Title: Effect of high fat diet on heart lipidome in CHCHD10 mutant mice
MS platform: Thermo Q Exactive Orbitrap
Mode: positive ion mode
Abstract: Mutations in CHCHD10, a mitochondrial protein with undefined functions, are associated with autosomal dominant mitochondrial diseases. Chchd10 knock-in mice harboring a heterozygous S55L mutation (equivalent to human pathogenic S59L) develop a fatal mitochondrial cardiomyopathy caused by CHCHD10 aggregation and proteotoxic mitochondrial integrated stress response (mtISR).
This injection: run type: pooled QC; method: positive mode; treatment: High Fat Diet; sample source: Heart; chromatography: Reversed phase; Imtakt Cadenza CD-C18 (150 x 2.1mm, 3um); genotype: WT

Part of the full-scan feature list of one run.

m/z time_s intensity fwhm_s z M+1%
853.7238 1649 6.1e5 13 1 58
943.7128 1649 5.6e5 7 1 70
877.7254 1649 5.4e5 7 1 47
867.6827 1649 4.8e5 7 1 61
973.7584 1649 4.3e5 7 1 71
917.6982 1649 4.1e5 9 1 82
409.2711 1649 3.8e5 10 - -
786.5995 1650 9.2e6 7 1 46
898.7843 1650 5.2e6 7 1 64
848.7687 1650 4.6e6 7 1 59
850.7838 1650 4.6e6 7 1 58
872.7688 1650 3.7e6 7 1 63
812.6544 1650 2.9e6 7 1 52
792.5525 1650 2.7e6 7 1 46
734.5685 1650 2.6e6 7 1 45
768.5529 1650 2.4e6 7 1 53
924.7990 1650 2.3e6 7 1 60
926.8142 1650 2.2e6 7 1 71
928.8302 1650 2.0e6 7 1 85
922.7843 1650 1.7e6 7 1 66
846.7532 1650 1.6e6 7 1 62
787.6659 1650 1.4e6 7 1 51
896.7688 1650 1.4e6 6 1 56
950.8142 1650 1.4e6 6 1 62
795.6292 1650 1.3e6 7 1 67
794.5671 1650 1.2e6 7 1 43
776.5575 1650 1.2e6 7 1 50
790.5730 1650 1.2e6 6 - -
814.6299 1650 1.1e6 7 1 56
822.7531 1650 1.1e6 7 1 45
759.6359 1650 1.1e6 7 1 43
948.7999 1650 1.1e6 7 1 64
731.6052 1650 1.0e6 6 1 44
952.8299 1650 1.0e6 6 1 72
766.5360 1650 9.6e5 9 1 50
766.5733 1650 8.3e5 10 - -
820.7377 1650 7.3e5 6 1 58
601.5188 1650 7.3e5 12 1 42
627.5345 1650 7.3e5 7 1 36
815.6972 1650 7.2e5 7 1 42
